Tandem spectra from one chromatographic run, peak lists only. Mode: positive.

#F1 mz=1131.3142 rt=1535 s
221.0848:1000
149.0452:900
355.0706:756
225.0434:724
281.0516:711
299.0624:643
341.0184:554
359.0299:539
356.0703:511
285.0102:459
239.0952:372
282.0518:369
360.0291:335
357.0674:331
222.0854:324
343.0165:318
300.0621:314
342.0183:309
223.0806:260
361.0255:245
226.0433:221
147.0659:206
283.0490:199
301.0580:182
286.0103:178
415.0383:172
227.0390:168
207.0327:151
416.0373:145
266.9989:141
167.0557:132
429.0873:125
401.9865:119
287.0067:118
240.0977:116
430.0884:115

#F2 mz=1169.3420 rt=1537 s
1152.9454:1000
946.9547:354
1133.8568:330
1152.0975:313
654.9882:309
1113.9606:301
1001.0390:287
1111.8809:276
882.8860:273
574.6151:271
916.7141:215
753.8348:212
1053.6428:212
647.5375:211
913.7457:208
1116.8665:193
1143.8896:172
1161.0648:170
1126.4751:167
1096.9470:128
1111.2366:125
707.4786:88
1082.2249:69

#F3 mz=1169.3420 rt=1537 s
1151.4706:1000
1152.5559:692
1023.2817:578
1069.7888:562
1136.8778:538
1124.2648:536
937.3864:529
1114.0709:506
1007.4548:432
1054.0895:428
950.8291:404
613.3298:376
405.3546:367
968.9598:322
911.0270:320
1081.1783:288
523.4329:279
1119.2689:271
1084.8484:267
1055.1080:258
1095.0353:242
838.4622:238
1125.0530:231
908.9063:224
1133.3497:221
1071.4774:219
1083.8855:214
981.7921:214
596.2892:212
957.2153:209
461.3855:198
883.3320:197
970.4387:184
390.4329:152
793.5874:150
765.7789:139

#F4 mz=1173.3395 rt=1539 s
1155.2375:1000
1050.0303:371
1086.0701:361
1134.0763:350
1136.2368:251
1118.0742:239
918.2448:235
719.0860:195
1156.0658:194
1150.1829:193
741.6882:188
1126.8329:184
802.5983:174
1083.2719:173
285.2448:141
1111.7036:136
1119.5446:134
629.5150:129
879.5859:122
1115.3528:121
1027.9246:119
1131.3812:107
754.5844:106
768.3193:102
1099.5104:97
939.7263:92
742.9888:92
1003.8338:88
1128.2697:87
1141.8977:87
737.6492:83
943.4389:75
604.2747:72
289.2692:71
1097.7950:65
1129.3307:60

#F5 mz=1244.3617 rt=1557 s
1227.3655:1000
1228.1660:652
1191.7269:402
1171.3588:273
1173.6860:249
1210.2816:244
896.9554:205
1187.1302:194
1218.7275:192
891.8426:158
903.4221:158
1240.4055:157
597.3902:156
1209.1543:131
910.7845:130
864.8531:102
1208.2721:95
650.5708:94
675.5788:93
285.1963:93
1118.6139:89
1071.6754:89
986.5942:88
1152.2867:84
1224.1984:82
980.0408:76
1042.4492:68
914.8793:66
1226.2396:63
817.8571:61
1184.1221:48

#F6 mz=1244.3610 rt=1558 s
1226.1799:1000
1227.2690:973
1213.1663:334
498.5910:286
1032.2769:230
1210.8937:227
1188.3573:222
756.1193:212
797.5465:188
972.8668:188
799.5826:187
1002.0692:164
1024.0332:151
1222.5171:147
1197.0195:128
987.9671:112
1048.8063:108
1031.1454:94
893.6658:83
296.2824:83
1186.8439:66
976.1628:61
590.8370:60
723.5511:43
1202.3115:41

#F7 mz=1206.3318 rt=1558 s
431.1911:1000
429.1345:842
355.1315:666
430.1635:649
357.1419:602
1189.4227:520
505.1595:514
281.0688:456
356.0415:442
504.0787:387
503.2332:384
341.0494:371
506.2109:307
432.1444:300
343.0024:266
283.0141:264
433.1705:260
282.1292:232
507.1969:225
359.1753:224
1188.6006:201
361.0835:169
342.1873:162
326.0416:156
358.0380:125
417.1656:114
298.8112:110
329.1080:101
325.1238:97
267.1749:85
297.1105:82
326.9672:79
328.1874:73
269.0449:72
284.3336:70
344.1330:66

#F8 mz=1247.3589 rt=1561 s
1229.0983:1000
1005.9102:395
467.4680:342
1206.8851:332
815.8389:274
1029.4934:264
1209.8151:259
1187.3488:239
1188.3938:226
1122.0787:220
913.1047:212
284.3485:203
701.4041:202
1031.2246:196
549.7494:190
902.1241:186
370.3294:186
308.2260:182
1105.1938:182
1027.2957:179
409.2048:177
631.9257:175
879.6813:166
1016.6194:161
821.1093:151
1203.2620:147
874.0540:135
834.3850:128
773.6799:121
830.6816:120
321.3751:119
1117.0393:117
1115.0326:114
1119.7313:111
990.9579:108
555.6027:100

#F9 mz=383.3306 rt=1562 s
365.2976:1000
327.0880:556
323.2082:240
295.2169:145
253.1539:115
157.0796:113
251.1180:100
123.1384:76
163.1882:74
309.2954:69
269.1956:67
239.2024:65
281.1911:63
137.1067:63
366.3242:62
337.3601:61
305.2319:61
355.3595:59
225.2184:57
271.3159:54
347.3084:52
341.3956:49
325.2892:46
177.1414:46
301.2242:45
199.1817:45
237.2088:44
211.1491:43
183.1702:42
195.2034:42
223.1110:42
245.3039:41
151.0711:41
303.3775:40
321.2910:37
213.1695:37

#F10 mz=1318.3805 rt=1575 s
1259.5006:1000
1290.4678:1000
1185.7135:985
963.2245:916
1301.7704:820
713.5120:727
1283.3490:692
1057.2959:673
891.7455:667
1199.7975:653
1091.6671:649
1063.8110:637
1272.5653:613
619.5339:591
1149.5677:569
930.4711:564
990.9962:523
1273.4033:496
1023.3530:495
523.5677:490
1200.7062:478
1300.9778:477
1014.2947:474
925.5540:467
1209.6725:427
1276.2009:426
944.2885:422
991.6305:417
1232.1313:394
1298.5497:386
1279.1411:347
1261.1324:344
659.3312:342
1214.8052:334
1234.1638:319
494.5157:317

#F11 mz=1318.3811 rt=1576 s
1130.7869:1000
658.6658:927
1301.3615:877
1279.1399:674
1231.1467:671
835.8839:595
1302.1066:549
1149.3113:511
680.9261:498
1268.5742:488
1036.7827:480
1234.0353:470
1267.0968:467
1280.0083:429
725.5604:376
1172.3597:353
1296.1381:331
1258.2954:310
910.8083:296
1189.6492:223
1230.3669:220
894.6671:220
1288.5934:211
1278.4557:199
1282.6161:193
1057.0431:137
776.8795:137

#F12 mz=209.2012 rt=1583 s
149.0581:1000
190.9925:847
167.0093:510
182.2082:82
139.0053:32
151.1509:18
153.1798:16
181.1535:12

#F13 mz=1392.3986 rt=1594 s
953.3632:1000
1342.4657:893
1307.5607:879
1375.0247:879
1332.3834:797
862.8655:748
1108.4106:622
1184.4517:561
1120.1256:549
1199.8315:535
803.7341:486
1162.4462:446
797.2908:438
924.9532:417
1052.3218:404
1241.3289:394
1302.5471:379
467.4568:341
1318.5553:328
515.7422:319
1290.3398:304
765.1459:287
1361.9038:285
404.6880:280
1301.4141:274
787.9456:271
1357.2832:269
934.7375:260
774.7615:255
1374.2778:240
1160.6306:233
603.3777:231
1337.8779:209
1327.3209:198
918.8920:177
1015.2874:172

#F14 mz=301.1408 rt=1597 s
301.1438:1000
283.1625:490
241.1439:396
240.2412:323
171.1889:233
245.1996:221
189.2439:168
259.2443:149
123.1638:132
243.2778:116
183.1102:106
127.0650:72
213.9755:70
260.1204:68
223.2305:62
256.1283:59
115.0978:58
176.9910:55
191.1338:53
282.0215:52
139.1075:45
143.1836:38
254.1696:38
155.1011:33
273.1878:28
255.2512:27
201.1912:21
196.0377:20
113.9946:19
197.1715:13

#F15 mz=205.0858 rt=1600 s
205.0866:1000
163.1113:475
159.1159:460
149.1321:275
177.1281:259
163.0753:245
147.1957:208
131.0863:207
135.1178:206
180.8461:199
118.9500:162
99.9632:161

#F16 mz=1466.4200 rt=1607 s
931.0081:1000
1423.5221:783
1432.2012:718
1099.0043:524
1417.4673:501
1409.0315:490
1408.1218:374
1382.1001:291

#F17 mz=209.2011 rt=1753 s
149.0083:1000
190.9606:933
167.0556:587
139.1839:37
166.1590:24
163.1719:15
168.0015:12
151.1303:11

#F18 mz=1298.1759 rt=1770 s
1298.1848:1000
965.0814:133
1280.0925:117
1239.1853:74
1281.3135:65
963.9879:51
1225.3977:44
1214.7999:43
1241.3732:43
1263.7202:23
1262.9351:23
1126.9320:23
1201.4847:22
1282.7495:20
1124.9899:19
1213.7659:19
357.2228:19
1042.2604:18
358.1381:17
1055.4332:17
1075.8673:17
917.7030:17
1175.5658:17
1169.2262:16
1046.3895:16
1217.7764:16
1113.5808:16
938.8398:16
1277.1129:15
992.7969:14
1111.1194:13
1282.0305:13
894.1468:13
1139.0583:12
1043.1166:12
873.7506:12

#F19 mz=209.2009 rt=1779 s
191.0228:1000
149.0114:873
167.0361:575
151.1208:23
135.0469:16
149.8766:12

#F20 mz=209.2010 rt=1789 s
149.0374:1000
190.9833:854
166.9833:494
182.2179:61
151.1575:20
163.2106:15

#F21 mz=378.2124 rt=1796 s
360.2950:1000
361.2141:966
318.2475:515
97.1155:348
113.1475:322
99.1227:311
262.1447:309
319.3101:300
157.1249:296
111.1087:268
248.2083:267
320.2666:266
293.0920:207
290.2444:206
123.1329:200
261.0997:186
115.0662:174
333.8036:170
195.1389:133
238.1209:120
316.2269:116
165.2120:115
142.0389:108
343.2906:107
280.1091:105
322.1219:101
118.0447:93
152.0860:91
350.3236:90
172.2044:89
301.3102:86
259.1787:84
185.1525:84
230.8398:84
183.1383:83
281.2270:82

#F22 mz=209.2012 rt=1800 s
149.0379:1000
191.0708:890
167.0374:463
168.1066:22
153.1733:16

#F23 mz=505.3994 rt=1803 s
487.3490:1000
445.1592:418
447.2683:343
488.3231:292
496.7678:196
417.3692:192
461.2744:159
431.3439:146
446.5168:123
375.2428:112
469.4121:102
423.2065:98
333.2313:87
329.3581:75
470.4303:68
391.2468:67
497.4620:67
486.3264:64
443.5302:61
459.4104:59
433.3873:58
347.2839:58
377.4388:55
387.2586:54
449.3768:53
307.3330:53
403.2523:52
325.2621:52
420.2710:52
301.2885:50
267.1219:50
405.3795:49
252.8653:48
345.3050:48
239.1975:47
383.3002:46

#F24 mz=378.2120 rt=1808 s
360.3262:1000
361.1622:556
318.1311:334
157.0898:299
248.2926:277
99.0911:252
343.2029:239
115.0764:233
113.1423:190
320.1067:164
139.1215:144
95.1237:142
321.1400:140
319.0898:137
123.0672:134
97.1304:120
277.0286:111
293.1802:109
155.1833:103
262.0921:96
290.1295:95
315.2456:86
332.2889:86
221.1830:83
317.2887:82
159.1791:81
111.1465:77
334.3943:76
191.2256:74
333.1843:72
205.1037:70
257.1794:69
160.1713:64
289.2151:63
177.2118:62
180.0539:62

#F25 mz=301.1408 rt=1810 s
245.1914:1000
283.1542:963
241.1364:593
213.1510:445
257.2957:396
219.0837:225
225.9937:179
252.8418:176
139.1645:171
259.2416:168
215.2430:161
171.0080:153
243.1487:152
187.0841:150
149.1650:148
255.2992:136
209.1775:106
261.2377:101
135.1189:86
161.1533:70
177.0553:61
266.2266:60
282.2834:46

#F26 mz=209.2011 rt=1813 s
149.0516:1000
191.0597:943
167.0399:539
139.0103:34
153.1426:16

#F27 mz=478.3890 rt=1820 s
460.4041:1000
461.3436:948
419.1959:422
418.2391:418
459.7488:367
420.1937:310
443.3823:221
421.2141:217
393.0760:215
391.2782:205
442.3587:183
377.4074:160
379.2964:144
404.3007:119
405.2343:106
365.0827:103
157.1343:100
417.4016:99
291.1043:99
400.3054:97
309.2633:93
434.2616:92
432.4258:88
243.1703:88
321.1628:88
433.4032:86
415.3370:84
416.3225:80
335.1043:76
347.2960:75
293.2164:74
394.1756:74
436.4590:74
346.3827:73
320.2494:71
389.1798:69

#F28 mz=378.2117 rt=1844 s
360.3445:1000
318.1601:901
361.2848:809
113.1376:405
248.1390:318
99.0634:286
293.1153:276
123.0265:268
115.0020:261
342.4096:242
261.0732:200
343.2756:199
319.1335:197
101.0914:181
262.0481:179
332.2737:160
337.0951:153
320.2325:145
321.9570:141
157.1346:138
290.2734:133
95.1337:125
325.1515:123
111.0760:117
334.1565:115
231.1983:114
195.2205:113
171.1475:110
336.2477:109
276.3006:105
301.2602:94
284.0344:93
264.2283:90
125.0567:88
369.9679:88
297.0096:85

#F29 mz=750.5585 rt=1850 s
732.6398:1000
690.4904:811
665.3740:426
731.9321:403
620.5433:354
733.6701:263
691.8040:243
663.3096:225
692.5737:223
689.3894:193
715.5615:179
506.3123:163
493.4058:159
676.6271:158
714.6867:156
283.3157:148
634.6204:140
706.4993:135
636.7629:134
492.3845:124
550.4493:124
311.2262:124
668.4478:123
713.8963:119
592.5017:115
451.3929:111
614.6917:109
521.4088:108
664.5151:103
464.4056:97
576.6329:94
650.5912:94
586.3565:93
594.1381:91
507.3390:90
415.2618:90

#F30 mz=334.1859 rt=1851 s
104.9924:1000
99.0440:953
274.1810:758
316.1978:708
119.0854:681
215.1277:671
115.0750:625
120.0890:590
241.2709:566
97.0651:564
316.2209:544
135.9045:372
235.1944:364
109.0675:356
102.9808:348
101.9149:344
119.8586:318

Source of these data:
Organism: Homo sapiens
Mass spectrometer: LTQ Orbitrap Velos
Study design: Human hepatocarcinoma cells (Huh7) were infected with Ebola virus or mock-treated and sampled over a 0-72 h time course for lipidomics. The design compares infected cells with time-matched mock controls.
Run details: method: lipidomics LC-MS/MS positive mode, LTQ Orbitrap Velos; time: 8 h; material: hepatocarcinoma cell line cells; extract: chloroform/methanol lipid phase (MPLEx); treatment: mock infection (no virus)
Study: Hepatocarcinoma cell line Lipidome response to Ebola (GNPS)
